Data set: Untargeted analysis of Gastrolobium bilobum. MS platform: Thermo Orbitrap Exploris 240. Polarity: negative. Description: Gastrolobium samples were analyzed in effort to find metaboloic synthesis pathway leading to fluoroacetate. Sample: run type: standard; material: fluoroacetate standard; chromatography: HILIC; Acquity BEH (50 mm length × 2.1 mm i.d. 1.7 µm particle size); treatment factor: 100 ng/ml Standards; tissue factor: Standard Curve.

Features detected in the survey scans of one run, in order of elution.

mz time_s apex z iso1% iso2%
237.077 15 1.2e5 - - -
293.102 15 1.1e5 - - -
335.182 15 9.1e4 - - -
441.249 15 8.2e4 - - -
413.218 15 7.9e4 - - -
199.061 15 7.9e4 - - -
399.203 15 6.3e4 - - -
185.947 15 3.0e4 - - -
511.264 16 2.7e5 - - -
338.157 16 2.3e5 - - -
369.121 16 2.3e5 - - -
323.116 16 2.2e5 - - -
301.134 16 1.9e5 - - -
199.007 16 1.4e5 - - -
442.062 16 9.8e4 - - -
215.093 16 7.1e4 - - -
82.954 16 7.1e4 - - -
155.071 16 4.8e4 - - -
270.171 16 3.4e4 - - -
349.162 16 3.1e4 - - -
261.078 16 2.3e5 - - -
255.822 16 2.1e5 - - -
321.167 16 1.7e5 - - -
79.958 16 9.4e4 - - -
447.189 16 9.3e4 - - -
259.816 16 8.3e4 - - -
79.956 16 5.8e4 - - -
222.830 16 3.5e4 - - -
257.819 16 2.2e5 - - -
195.811 16 2.1e5 - - -
435.188 16 1.8e5 - - -
256.086 16 1.2e5 - - -
199.805 16 1.1e5 - - -
314.139 16 9.5e4 - - -
287.085 16 9.2e4 - - -
68.014 16 5.6e4 - - -
258.171 16 5.6e4 - - -
194.989 16 3.8e4 - - -
216.877 16 2.1e5 - - -
255.932 16 1.6e5 - - -
249.922 16 1.4e5 - - -
190.928 16 1.3e5 - - -
221.875 16 9.1e4 - - -
204.932 16 8.9e4 - - -
362.875 16 8.6e4 - - -
455.138 16 7.9e4 - - -
162.839 16 7.4e4 - - -
88.004 16 6.5e4 - - -
191.855 16 5.5e4 - - -
96.020 16 4.2e4 - - -
250.920 16 3.7e4 - - -
224.827 16 3.6e4 - - -
233.903 16 3.0e4 - - -
245.895 16 2.6e5 - - -
337.198 16 2.1e5 - - -
265.912 16 2.0e5 - - -
263.136 16 1.9e5 - - -
196.853 16 1.7e5 - - -
194.856 16 1.5e5 - - -
280.126 16 1.3e5 - - -
160.842 16 7.2e4 - - -
246.927 16 6.0e4 - - -
224.909 16 5.7e4 - - -
63.993 16 4.9e4 - - -
218.876 16 4.2e4 - - -
185.866 16 4.1e4 - - -
247.892 16 3.7e4 - - -
226.909 16 3.6e4 - - -
281.038 16 3.4e4 - - -
183.037 16 1.8e5 - - -
304.086 16 9.6e4 - - -
223.872 16 6.6e4 - - -
207.919 16 6.3e4 - - -
198.851 16 5.9e4 - - -
197.852 16 5.0e4 - - -
332.103 16 4.8e4 - - -
161.057 16 2.8e4 - - -
316.921 16 6.0e4 - - -
175.981 16 5.9e4 - - -
170.833 16 3.7e4 - - -
234.034 16 2.8e4 - - -
317.831 16 2.5e4 - - -
197.963 17 1.5e5 - - -
235.954 17 1.3e5 - - -
156.018 17 3.2e4 - - -
82.029 17 3.1e4 - - -
313.931 17 2.7e4 - - -
346.114 17 2.6e4 - - -
216.881 17 4.2e4 - - -
315.833 17 3.3e4 - - -
140.986 17 4.0e4 - - -
148.970 17 3.6e4 - - -
323.183 17 3.2e4 - - -
206.922 17 2.8e4 - - -
237.950 17 2.4e4 - - -
194.906 17 2.1e5 - - -
119.947 17 1.5e5 - - -
136.863 17 8.4e4 - - -
204.925 17 6.5e4 - - -
202.906 17 3.7e4 - - -
